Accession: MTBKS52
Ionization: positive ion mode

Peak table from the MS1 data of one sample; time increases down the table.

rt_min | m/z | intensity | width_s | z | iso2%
14.66 | 616.579 | 1.2e1 | 4 | - | -
14.66 | 685.116 | 7.1e0 | 5 | - | -
14.66 | 103.950 | 5.1e0 | 5 | - | -
14.66 | 631.597 | 5.1e0 | 6 | - | -
14.67 | 223.993 | 2.7e1 | 6 | - | -
14.67 | 482.476 | 1.9e1 | 5 | - | -
14.67 | 367.625 | 1.7e1 | 4 | - | -
14.67 | 286.912 | 1.3e1 | 5 | - | -
14.67 | 509.502 | 1.1e1 | 4 | - | -
14.67 | 285.918 | 6.9e0 | 2 | - | -
14.68 | 579.564 | 1.0e1 | 4 | - | -
14.69 | 186.985 | 2.6e1 | 2 | - | -
14.69 | 534.508 | 1.9e1 | 8 | - | -
14.69 | 682.378 | 1.5e1 | 4 | - | -
14.69 | 639.645 | 8.1e0 | 3 | - | -
14.69 | 598.499 | 7.1e0 | 4 | - | -
14.69 | 504.454 | 7.1e0 | 5 | - | -
14.70 | 541.196 | 2.2e1 | 6 | - | -
14.70 | 101.010 | 1.5e1 | 15 | - | -
14.70 | 538.542 | 1.5e1 | 3 | - | -
14.70 | 604.589 | 1.4e1 | 5 | - | -
14.70 | 660.649 | 1.3e1 | 3 | - | -
14.70 | 616.579 | 1.2e1 | 4 | - | -
14.70 | 560.531 | 1.1e1 | 5 | - | -
14.71 | 144.990 | 2.0e1 | 3 | - | -
14.71 | 622.644 | 1.3e1 | 4 | - | -
14.71 | 478.448 | 7.1e0 | 4 | - | -
14.71 | 688.682 | 6.1e0 | 3 | - | -
14.71 | 639.136 | 1.6e1 | 5 | - | -
14.71 | 113.965 | 7.8e0 | 3 | - | -
14.71 | 163.979 | 7.1e0 | 3 | - | -
14.72 | 672.651 | 1.3e1 | 3 | - | -
14.73 | 245.890 | 3.5e1 | 13 | - | -
14.73 | 141.987 | 3.1e1 | 3 | - | -
14.73 | 634.635 | 1.6e1 | 9 | - | -
14.73 | 562.529 | 1.5e1 | 3 | - | -
14.73 | 636.640 | 1.3e1 | 5 | - | -
14.73 | 646.615 | 1.3e1 | 5 | - | -
14.74 | 483.282 | 1.3e1 | 12 | - | -
14.74 | 114.017 | 1.1e1 | 8 | - | -
14.74 | 101.973 | 6.1e0 | 4 | - | -
14.74 | 692.708 | 6.1e0 | 3 | - | -
14.75 | 505.260 | 4.5e1 | 7 | - | -
14.76 | 448.267 | 3.1e1 | 4 | - | -
14.76 | 290.623 | 1.2e1 | 4 | - | -
14.76 | 311.265 | 4.3e1 | 5 | - | -
14.76 | 115.970 | 2.0e1 | 5 | - | -
14.76 | 546.504 | 1.3e1 | 2 | - | -
14.76 | 112.086 | 9.1e0 | 5 | - | -
14.76 | 188.982 | 8.1e0 | 2 | - | -
14.76 | 246.882 | 7.1e0 | 4 | - | -
14.77 | 100.015 | 3.1e1 | 8 | - | -
14.77 | 101.073 | 2.8e1 | 16 | - | -
14.77 | 593.587 | 1.3e1 | 4 | - | -
14.77 | 674.654 | 1.0e1 | 4 | - | -
14.77 | 577.547 | 7.1e0 | 5 | - | -
14.78 | 534.518 | 2.2e1 | 6 | - | -
14.78 | 125.971 | 1.1e1 | 7 | - | -
14.78 | 684.633 | 6.1e0 | 5 | - | -
14.79 | 141.959 | 2.4e1 | 5 | - | -
14.79 | 496.499 | 2.2e1 | 5 | - | -
14.79 | 506.473 | 1.8e1 | 7 | - | -
14.79 | 562.539 | 1.7e1 | 4 | - | -
14.79 | 672.633 | 1.2e1 | 7 | - | -
14.79 | 102.090 | 9.7e0 | 7 | - | -
14.79 | 680.697 | 7.1e0 | 6 | - | -
14.79 | 573.526 | 6.1e0 | 5 | - | -
14.80 | 241.889 | 1.9e1 | 9 | - | -
14.80 | 108.519 | 5.1e0 | 4 | - | -
14.81 | 606.607 | 1.9e1 | 4 | - | -
14.81 | 630.602 | 1.7e1 | 10 | - | -
14.81 | 113.968 | 1.3e1 | 9 | - | -
14.81 | 517.451 | 5.2e0 | 3 | - | -
14.82 | 518.479 | 2.0e1 | 4 | - | -
14.82 | 552.564 | 1.8e1 | 3 | - | -
14.82 | 154.979 | 9.3e0 | 3 | - | -
14.82 | 688.665 | 8.1e0 | 3 | - | -
14.82 | 270.098 | 3.7e1 | 4 | - | -
14.82 | 102.130 | 1.7e1 | 25 | - | -
14.82 | 594.621 | 1.6e1 | 5 | - | -
14.82 | 574.548 | 1.4e1 | 3 | - | -
14.82 | 628.588 | 1.3e1 | 3 | - | -
14.83 | 256.914 | 1.6e1 | 5 | - | -
14.83 | 621.617 | 1.1e1 | 9 | - | -
14.83 | 668.609 | 7.1e0 | 4 | - | -
14.83 | 633.638 | 6.1e0 | 4 | - | -
14.84 | 311.261 | 4.9e1 | 4 | - | -
14.84 | 590.576 | 2.7e1 | 6 | - | -
14.84 | 624.648 | 1.9e1 | 8 | - | -
14.85 | 539.550 | 1.4e1 | 4 | - | -
14.85 | 637.646 | 8.1e0 | 4 | - | -
14.85 | 686.682 | 7.1e0 | 7 | - | -
14.86 | 245.884 | 4.2e1 | 9 | - | -
14.86 | 647.637 | 1.0e1 | 5 | - | -
14.86 | 433.244 | 9.1e0 | 9 | - | -
14.86 | 613.223 | 7.1e0 | 6 | - | -
14.87 | 632.625 | 2.0e1 | 7 | - | -
14.87 | 286.912 | 1.5e1 | 5 | - | -
14.87 | 471.486 | 7.1e0 | 7 | - | -
14.87 | 569.591 | 7.1e0 | 3 | - | -
14.87 | 101.075 | 3.8e1 | 8 | - | -
14.87 | 510.514 | 2.4e1 | 5 | - | -
14.88 | 115.971 | 2.7e1 | 6 | - | -
14.88 | 101.014 | 1.9e1 | 3 | - | -
14.88 | 532.469 | 1.7e1 | 6 | - | -
14.88 | 574.529 | 1.6e1 | 3 | - | -
14.88 | 244.892 | 1.5e1 | 8 | - | -
14.88 | 290.612 | 1.3e1 | 5 | - | -
14.88 | 449.265 | 9.1e0 | 4 | - | -
14.88 | 542.578 | 6.1e0 | 4 | - | -
14.89 | 182.968 | 4.8e1 | 10 | - | -
14.89 | 546.509 | 2.8e1 | 9 | - | -
14.89 | 536.528 | 2.4e1 | 4 | - | -
14.89 | 562.544 | 2.2e1 | 4 | - | -
14.89 | 620.620 | 2.1e1 | 4 | - | -
14.89 | 609.640 | 1.4e1 | 5 | - | -
14.89 | 631.597 | 1.3e1 | 3 | - | -
14.89 | 633.625 | 9.1e0 | 6 | - | -
14.89 | 586.548 | 8.1e0 | 5 | - | -
14.90 | 554.565 | 2.5e1 | 6 | - | -
14.90 | 606.606 | 2.3e1 | 4 | - | -
14.90 | 483.282 | 2.1e1 | 6 | - | -
14.90 | 614.556 | 1.5e1 | 3 | - | -
14.90 | 551.537 | 1.1e1 | 3 | - | -
14.90 | 511.506 | 1.0e1 | 3 | - | -
14.91 | 541.196 | 3.1e1 | 6 | - | -
14.91 | 524.513 | 2.4e1 | 6 | - | -
14.91 | 508.492 | 2.0e1 | 8 | - | -
14.91 | 684.673 | 6.1e0 | 5 | - | -
14.91 | 112.960 | 5.7e0 | 6 | - | -
14.92 | 241.890 | 2.2e1 | 9 | - | -
14.92 | 496.494 | 2.0e1 | 5 | - | -
14.93 | 494.479 | 2.1e1 | 3 | - | -
14.93 | 117.959 | 1.4e1 | 6 | - | -
14.93 | 115.967 | 3.7e1 | 8 | - | -
14.93 | 506.267 | 2.2e1 | 4 | - | -
14.93 | 638.663 | 2.0e1 | 3 | - | -
14.94 | 618.602 | 3.0e1 | 9 | - | -
14.94 | 607.617 | 1.4e1 | 5 | - | -
14.94 | 140.957 | 1.0e1 | 3 | - | -
14.95 | 482.478 | 2.5e1 | 6 | - | -
14.95 | 165.994 | 2.0e1 | 4 | - | -
14.95 | 610.619 | 1.9e1 | 6 | - | -
14.95 | 646.637 | 1.3e1 | 4 | - | -
14.95 | 521.489 | 1.2e1 | 5 | - | -
14.95 | 258.915 | 1.2e1 | 4 | - | -
14.95 | 619.615 | 1.0e1 | 4 | - | -
14.96 | 578.577 | 2.8e1 | 7 | - | -
14.96 | 512.535 | 2.1e1 | 9 | - | -
14.96 | 467.284 | 2.0e1 | 5 | - | -
14.96 | 542.192 | 1.8e1 | 5 | - | -
14.96 | 673.635 | 9.6e0 | 5 | - | -
14.97 | 548.518 | 2.5e1 | 5 | - | -
14.97 | 580.591 | 2.5e1 | 8 | - | -
14.97 | 149.037 | 1.1e1 | 4 | - | -
14.98 | 641.119 | 1.6e1 | 6 | - | -
14.98 | 509.492 | 1.5e1 | 5 | - | -
14.98 | 136.028 | 1.2e1 | 5 | - | -
14.98 | 604.585 | 2.4e1 | 6 | - | -
14.98 | 312.263 | 1.3e1 | 5 | - | -
14.98 | 672.652 | 1.1e1 | 7 | - | -
14.99 | 576.546 | 2.5e1 | 3 | - | -
14.99 | 558.514 | 2.0e1 | 7 | - | -
14.99 | 494.488 | 1.7e1 | 4 | - | -
14.99 | 537.528 | 1.6e1 | 6 | - | -
14.99 | 605.601 | 1.1e1 | 4 | - | -
14.99 | 111.396 | 5.6e0 | 6 | - | -
15.00 | 606.608 | 2.2e1 | 6 | - | -
15.00 | 256.917 | 1.8e1 | 5 | - | -
15.00 | 528.551 | 1.4e1 | 7 | - | -
15.00 | 247.886 | 1.0e1 | 4 | - | -
15.00 | 696.640 | 8.1e0 | 6 | - | -
15.00 | 555.568 | 8.1e0 | 4 | - | -
15.01 | 510.498 | 2.4e1 | 7 | - | -
15.01 | 610.636 | 2.3e1 | 6 | - | -
15.01 | 574.537 | 1.8e1 | 6 | - | -
15.01 | 586.539 | 1.6e1 | 5 | - | -
15.01 | 672.624 | 1.2e1 | 6 | - | -
15.02 | 592.600 | 2.9e1 | 9 | - | -
15.02 | 100.958 | 1.6e1 | 5 | - | -
15.02 | 497.498 | 1.5e1 | 3 | - | -
15.02 | 290.620 | 1.1e1 | 5 | - | -
15.03 | 715.212 | 1.7e1 | 8 | - | -
15.03 | 464.429 | 7.6e0 | 4 | - | -
15.03 | 508.274 | 7.5e0 | 4 | - | -
15.04 | 552.556 | 2.9e1 | 10 | - | -
15.04 | 536.527 | 2.8e1 | 6 | - | -
15.04 | 538.541 | 2.6e1 | 2 | - | -
15.04 | 480.467 | 1.8e1 | 7 | - | -
15.04 | 207.028 | 1.0e1 | 5 | - | -
15.04 | 128.958 | 7.1e0 | 6 | - | -
15.04 | 582.593 | 2.3e1 | 9 | - | -
15.04 | 467.279 | 2.2e1 | 3 | - | -
15.04 | 547.509 | 1.6e1 | 5 | - | -
15.04 | 535.508 | 1.5e1 | 7 | - | -
15.04 | 102.091 | 1.2e1 | 2 | - | -
15.04 | 136.022 | 1.2e1 | 4 | - | -
15.05 | 507.273 | 4.0e1 | 6 | - | -
15.05 | 594.600 | 3.6e1 | 5 | - | -
15.05 | 506.471 | 2.7e1 | 5 | - | -
15.05 | 576.558 | 2.3e1 | 5 | - | -
15.05 | 586.531 | 1.7e1 | 4 | - | -
15.05 | 103.957 | 1.2e1 | 8 | - | -
15.05 | 187.990 | 6.1e0 | 4 | - | -
15.06 | 115.970 | 4.6e1 | 6 | - | -
15.06 | 496.496 | 2.9e1 | 5 | - | -
15.06 | 110.020 | 2.4e1 | 7 | - | -
15.06 | 286.918 | 2.4e1 | 5 | - | -
15.06 | 648.658 | 2.0e1 | 5 | - | -
15.06 | 644.629 | 1.9e1 | 3 | - | -
15.06 | 103.964 | 1.3e1 | 8 | - | -
15.06 | 109.520 | 1.1e1 | 8 | - | -
15.07 | 142.993 | 3.1e1 | 10 | - | -
15.07 | 618.595 | 2.5e1 | 4 | - | -
15.07 | 482.472 | 1.8e1 | 5 | - | -
15.07 | 553.536 | 1.2e1 | 4 | - | -
15.07 | 692.711 | 1.1e1 | 13 | - | -
15.07 | 509.503 | 1.0e1 | 4 | - | -
15.07 | 433.239 | 9.1e0 | 6 | - | -
15.08 | 634.629 | 2.5e1 | 4 | - | -
15.08 | 549.536 | 2.0e1 | 5 | - | -
15.08 | 113.965 | 1.8e1 | 9 | - | -
15.08 | 630.593 | 1.5e1 | 3 | - | -
15.08 | 112.089 | 1.3e1 | 4 | - | -
15.08 | 101.975 | 1.2e1 | 3 | - | -
15.09 | 588.555 | 1.9e1 | 6 | - | -
15.09 | 593.588 | 1.8e1 | 7 | - | -
15.09 | 601.538 | 1.3e1 | 4 | - | -
15.09 | 282.288 | 1.2e1 | 3 | - | -
15.09 | 500.514 | 1.0e1 | 5 | - | -
15.09 | 660.649 | 2.1e1 | 7 | - | -
15.10 | 592.595 | 3.2e1 | 3 | - | -
15.10 | 574.549 | 2.4e1 | 5 | - | -
15.10 | 542.202 | 1.8e1 | 4 | - | -
15.10 | 124.969 | 9.4e0 | 5 | - | -
15.11 | 453.790 | 2.9e1 | 5 | - | -
15.11 | 241.889 | 2.6e1 | 3 | - | -
15.11 | 684.631 | 1.0e1 | 3 | - | -
15.11 | 111.699 | 6.2e0 | 5 | - | -
15.12 | 539.200 | 4.8e1 | 6 | 1 | -
15.12 | 608.627 | 2.9e1 | 8 | - | -
15.12 | 578.566 | 2.8e1 | 9 | - | -
15.12 | 448.268 | 2.3e1 | 3 | - | -
15.12 | 154.973 | 1.5e1 | 6 | - | -
15.12 | 131.536 | 9.1e0 | 7 | - | -
15.13 | 496.485 | 2.9e1 | 4 | - | -
15.13 | 482.481 | 2.1e1 | 3 | - | -
15.13 | 188.986 | 1.0e1 | 13 | - | -
15.14 | 142.994 | 3.5e1 | 29 | - | -
15.14 | 313.917 | 2.1e1 | 7 | - | -
15.14 | 167.989 | 1.3e1 | 9 | - | -
15.15 | 534.512 | 3.4e1 | 13 | - | -
15.15 | 101.968 | 1.3e1 | 5 | - | -
15.15 | 570.608 | 1.1e1 | 5 | - | -
15.15 | 606.608 | 3.1e1 | 6 | - | -
15.15 | 538.546 | 3.1e1 | 5 | - | -
15.15 | 113.968 | 2.0e1 | 6 | - | -
15.16 | 512.526 | 2.5e1 | 4 | - | -
15.16 | 662.672 | 2.1e1 | 6 | - | -
15.16 | 603.558 | 1.5e1 | 4 | - | -
15.16 | 509.480 | 8.1e0 | 3 | - | -
15.17 | 284.919 | 4.3e1 | 3 | - | -
15.17 | 538.535 | 3.6e1 | 8 | - | -
15.17 | 592.584 | 3.5e1 | 5 | - | -
15.17 | 605.586 | 2.4e1 | 6 | - | -
15.17 | 114.017 | 2.4e1 | 14 | - | -
15.17 | 579.574 | 2.0e1 | 9 | - | -
15.17 | 621.620 | 1.8e1 | 9 | - | -
15.17 | 623.626 | 1.6e1 | 5 | - | -
15.17 | 578.197 | 9.6e0 | 5 | - | -
15.17 | 500.521 | 9.1e0 | 3 | - | -
15.17 | 102.091 | 8.1e0 | 3 | - | -
15.18 | 524.526 | 3.5e1 | 15 | - | -
15.18 | 604.585 | 3.3e1 | 6 | - | -
15.18 | 100.961 | 2.6e1 | 10 | - | -
15.18 | 543.209 | 2.4e1 | 5 | - | -
15.18 | 511.504 | 2.2e1 | 4 | - | -
15.18 | 616.599 | 2.1e1 | 3 | - | -
15.19 | 498.513 | 2.4e1 | 8 | - | -
15.19 | 596.626 | 2.2e1 | 5 | - | -
15.19 | 448.259 | 1.7e1 | 5 | - | -
15.20 | 141.960 | 3.5e1 | 4 | - | -
15.20 | 650.665 | 2.9e1 | 6 | - | -
15.20 | 622.611 | 2.7e1 | 4 | - | -
15.20 | 624.645 | 2.4e1 | 11 | - | -
15.20 | 518.468 | 2.0e1 | 5 | - | -
15.20 | 102.509 | 1.5e1 | 16 | - | -
15.20 | 490.450 | 1.1e1 | 5 | - | -
15.20 | 149.024 | 8.1e0 | 5 | - | -
15.20 | 494.475 | 2.6e1 | 11 | - | -
15.20 | 532.494 | 2.0e1 | 6 | - | -
15.21 | 564.558 | 3.5e1 | 5 | - | -
15.21 | 580.585 | 3.4e1 | 2 | - | -
15.21 | 165.992 | 3.0e1 | 10 | - | -
15.21 | 588.554 | 2.6e1 | 5 | - | -
15.21 | 675.669 | 2.3e1 | 4 | - | -
15.21 | 638.649 | 2.3e1 | 7 | - | -
15.21 | 156.998 | 2.3e1 | 8 | - | -
15.21 | 644.624 | 2.2e1 | 7 | - | -
15.21 | 558.494 | 1.7e1 | 4 | - | -
15.21 | 547.501 | 1.5e1 | 9 | - | -
15.21 | 641.148 | 1.5e1 | 4 | - | -
15.21 | 615.579 | 1.4e1 | 6 | - | -
15.21 | 715.212 | 1.2e1 | 6 | - | -
15.22 | 620.617 | 3.1e1 | 7 | - | -
15.22 | 548.531 | 3.0e1 | 6 | - | -
15.22 | 485.291 | 2.5e1 | 4 | - | -
15.22 | 602.560 | 2.4e1 | 4 | - | -
15.22 | 508.280 | 2.3e1 | 8 | - | -
15.22 | 659.643 | 1.2e1 | 6 | - | -
15.22 | 689.141 | 5.1e0 | 4 | - | -
15.23 | 101.012 | 4.6e1 | 36 | - | -
15.23 | 520.502 | 2.8e1 | 5 | - | -
15.23 | 117.964 | 2.6e1 | 6 | - | -
15.23 | 286.913 | 2.1e1 | 11 | - | -
15.23 | 603.583 | 1.9e1 | 5 | - | -
15.23 | 511.514 | 1.6e1 | 4 | - | -
15.23 | 215.895 | 1.2e1 | 4 | - | -
15.24 | 245.885 | 4.6e1 | 10 | - | -
15.24 | 636.643 | 3.3e1 | 4 | - | -
15.24 | 646.641 | 2.7e1 | 8 | - | -
15.24 | 314.284 | 2.4e1 | 8 | - | -
15.24 | 567.576 | 2.2e1 | 6 | - | -
15.24 | 607.610 | 1.9e1 | 7 | - | -
15.24 | 311.269 | 1.8e1 | 4 | - | -
15.24 | 147.952 | 1.3e1 | 6 | - | -
15.25 | 560.524 | 3.3e1 | 5 | - | -
15.25 | 553.560 | 2.4e1 | 8 | - | -
15.25 | 609.627 | 2.1e1 | 4 | - | -
15.25 | 565.569 | 1.9e1 | 2 | - | -
15.25 | 635.644 | 1.6e1 | 2 | - | -
15.25 | 684.653 | 1.6e1 | 6 | - | -
15.25 | 112.971 | 1.2e1 | 4 | - | -
15.26 | 540.554 | 3.2e1 | 10 | - | -
15.26 | 579.586 | 2.5e1 | 5 | - | -
15.26 | 642.630 | 1.6e1 | 3 | - | -
15.26 | 101.509 | 4.6e1 | 40 | - | -
15.26 | 538.539 | 4.5e1 | 5 | - | -
15.26 | 616.588 | 3.1e1 | 8 | - | -
15.26 | 634.630 | 3.1e1 | 5 | - | -
15.26 | 579.565 | 2.3e1 | 5 | - | -
15.26 | 577.564 | 2.2e1 | 12 | - | -
15.27 | 525.526 | 2.0e1 | 11 | - | -
15.27 | 102.130 | 1.9e1 | 5 | - | -
15.27 | 699.623 | 1.1e1 | 4 | - | -
15.28 | 508.494 | 3.6e1 | 7 | - | -
15.28 | 551.541 | 3.0e1 | 4 | - | -
15.28 | 136.027 | 2.5e1 | 11 | - | -
15.28 | 587.547 | 1.6e1 | 4 | - | -
15.28 | 113.520 | 1.5e1 | 14 | - | -
15.28 | 471.336 | 1.3e1 | 3 | - | -
15.28 | 665.686 | 1.3e1 | 8 | - | -
15.29 | 512.521 | 2.7e1 | 6 | - | -
15.29 | 496.495 | 2.5e1 | 5 | 1 | -
15.29 | 256.920 | 2.2e1 | 5 | - | -
15.29 | 313.909 | 1.7e1 | 6 | - | -
15.29 | 468.453 | 1.6e1 | 4 | - | -
15.29 | 705.709 | 1.5e1 | 4 | - | -
15.29 | 677.685 | 9.1e0 | 4 | - | -
15.29 | 111.614 | 6.1e0 | 3 | - | -
15.30 | 608.619 | 4.1e1 | 8 | - | -
15.30 | 554.571 | 3.8e1 | 4 | - | -
15.30 | 166.001 | 3.0e1 | 5 | - | -
15.30 | 494.476 | 2.8e1 | 8 | - | -
15.30 | 101.967 | 1.6e1 | 4 | - | -
15.30 | 183.966 | 1.2e1 | 6 | - | -
15.30 | 744.725 | 9.1e0 | 5 | - | -
15.31 | 593.273 | 4.8e1 | 5 | - | -
15.31 | 552.549 | 4.2e1 | 16 | - | -
15.31 | 592.578 | 3.9e1 | 8 | - | -
15.31 | 482.473 | 2.5e1 | 11 | - | -
15.31 | 110.020 | 2.4e1 | 14 | - | -
15.31 | 469.461 | 1.0e1 | 3 | - | -
15.31 | 522.508 | 3.9e1 | 19 | - | -
15.31 | 467.279 | 3.3e1 | 9 | - | -
15.31 | 449.272 | 2.1e1 | 7 | - | -
15.31 | 492.465 | 1.3e1 | 4 | - | -
15.31 | 691.722 | 9.1e0 | 4 | - | -
15.32 | 114.017 | 2.8e1 | 13 | - | -
15.32 | 659.629 | 1.7e1 | 5 | - | -
15.32 | 102.509 | 1.3e1 | 7 | - | -
15.33 | 660.646 | 3.0e1 | 7 | - | -
15.33 | 505.269 | 2.9e1 | 4 | - | -
15.33 | 551.546 | 2.5e1 | 6 | - | -
15.33 | 136.022 | 1.8e1 | 4 | - | -
15.33 | 656.613 | 1.8e1 | 4 | - | -
15.34 | 602.581 | 3.3e1 | 6 | - | -
15.34 | 650.663 | 3.3e1 | 8 | - | -
15.34 | 644.621 | 2.3e1 | 3 | - | -
15.34 | 595.608 | 1.6e1 | 4 | - | -
15.34 | 580.233 | 1.4e1 | 5 | - | -
15.34 | 663.683 | 1.3e1 | 3 | - | -
15.34 | 529.260 | 1.2e1 | 6 | - | -
15.34 | 182.197 | 1.1e1 | 6 | - | -
15.35 | 524.524 | 4.9e1 | 5 | 1 | -
15.35 | 576.558 | 4.7e1 | 9 | - | -
15.35 | 562.536 | 4.3e1 | 4 | 1 | -
15.35 | 245.889 | 4.3e1 | 3 | - | -
15.35 | 536.528 | 4.1e1 | 8 | - | -
15.35 | 590.565 | 3.5e1 | 5 | - | -
